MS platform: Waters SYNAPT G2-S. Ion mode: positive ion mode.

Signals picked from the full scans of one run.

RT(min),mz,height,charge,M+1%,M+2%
5.90,1100.779,5.7e4,-,-,-
5.90,1169.452,5.3e4,-,-,-
5.90,1100.367,5.0e4,-,-,-
5.90,984.854,5.0e4,-,-,-
5.90,984.959,4.9e4,-,-,-
5.90,984.802,4.6e4,-,-,-
5.90,984.908,4.5e4,-,-,-
5.90,1039.293,4.5e4,2,69,-
5.90,1100.837,4.5e4,-,-,-
5.90,984.749,4.4e4,-,-,-
5.90,1039.237,4.3e4,-,-,-
5.90,1169.639,3.8e4,-,-,-
5.90,936.514,3.4e4,-,-,-
5.90,984.644,3.2e4,-,-,-
5.90,985.066,3.1e4,1,75,-
5.90,935.712,2.8e4,2,125,-
5.90,1039.847,2.7e4,-,-,-
5.90,1039.903,2.5e4,-,-,-
5.90,935.562,2.2e4,2,60,-
5.90,1169.766,2.2e4,-,-,-
5.90,935.762,2.2e4,2,179,-
5.90,985.222,2.1e4,1,63,-
5.90,984.540,2.1e4,-,-,-
5.90,935.513,2.0e4,-,-,-
5.90,935.462,1.7e4,2,72,-
5.90,891.823,1.6e4,-,-,-
5.90,891.965,1.4e4,-,-,-
5.90,935.914,1.3e4,-,-,-
5.90,1041.014,1.1e4,-,-,-
5.90,936.864,1.0e4,-,-,-
5.90,891.013,9.9e3,-,-,-
5.90,1099.074,9.5e3,-,-,-
5.90,891.059,9.4e3,-,-,-
5.90,1109.254,9.4e3,-,-,-
5.90,935.364,8.7e3,2,168,-
5.92,1040.793,3.0e4,-,-,-
5.92,936.714,2.1e4,-,-,-
5.92,985.117,2.1e4,-,-,-
5.92,935.814,1.8e4,-,-,-
5.92,891.871,1.7e4,-,-,-
5.92,1102.250,9.6e3,-,-,-
5.92,1109.079,8.8e3,-,-,-
5.95,1040.403,1.3e5,-,-,-
5.95,985.804,8.7e4,-,-,-
5.95,1101.840,6.7e4,-,-,-
5.95,1039.682,6.1e4,3,130,-
5.95,1100.894,5.7e4,1,83,-
5.95,985.172,2.8e4,1,48,-
5.95,986.119,2.4e4,-,-,-
5.96,1040.513,2.3e5,-,-,-
5.96,1170.388,2.0e5,-,-,-
5.96,1039.570,1.8e5,1,58,-
5.96,1101.602,1.8e5,1,11,-
5.96,1101.720,1.8e5,-,-,-
5.96,1040.240,1.6e5,-,-,-
5.96,1101.663,1.6e5,-,-,-
5.96,1040.458,1.5e5,-,-,-
5.96,1040.688,1.5e5,-,-,-
5.96,1170.140,1.4e5,2,105,-
5.96,1101.779,1.4e5,-,-,-
5.96,1100.662,1.3e5,-,-,-
5.96,1101.195,1.3e5,1,9,-
5.96,985.594,1.3e5,-,-,-
5.96,985.540,1.2e5,-,-,-
5.96,1169.140,1.1e5,-,-,-
5.96,1040.842,1.0e5,-,-,-
5.96,936.562,1.0e5,-,-,-
5.96,1039.511,1.0e5,2,78,-
5.96,1169.263,9.8e4,-,-,-
5.96,1100.424,9.7e4,-,-,-
5.96,936.465,8.8e4,-,-,-
5.96,982.443,8.8e4,-,-,-
5.96,1168.950,8.4e4,1,99,34
5.96,1100.305,8.4e4,-,-,-
5.96,1101.130,8.2e4,1,73,-
5.96,1101.007,8.2e4,1,40,-
5.96,985.856,7.9e4,-,-,-
5.96,985.961,7.8e4,-,-,-
5.96,1039.732,7.7e4,1,53,-
5.96,985.382,7.4e4,-,-,-
5.96,1169.075,7.4e4,2,121,-
5.96,935.666,7.0e4,1,33,-
5.96,1100.950,6.8e4,1,87,-
5.96,936.758,6.7e4,-,-,-
5.96,935.610,6.4e4,1,89,-
5.96,985.012,6.4e4,-,-,-
5.96,985.910,6.1e4,-,-,-
5.96,1169.013,5.9e4,2,147,-
5.96,1168.855,5.5e4,3,153,-
5.96,982.542,5.0e4,-,-,-
5.96,1038.528,4.7e4,-,-,-
5.96,1169.887,4.7e4,1,54,-
5.96,1040.904,4.0e4,-,-,-
5.96,1107.253,3.8e4,-,-,-
5.96,982.695,3.6e4,-,-,-
5.96,1099.491,3.5e4,-,-,-
5.96,984.590,3.5e4,-,-,-
5.96,1099.374,3.4e4,-,-,-
5.96,986.275,3.3e4,-,-,-
5.96,1040.961,3.3e4,-,-,-
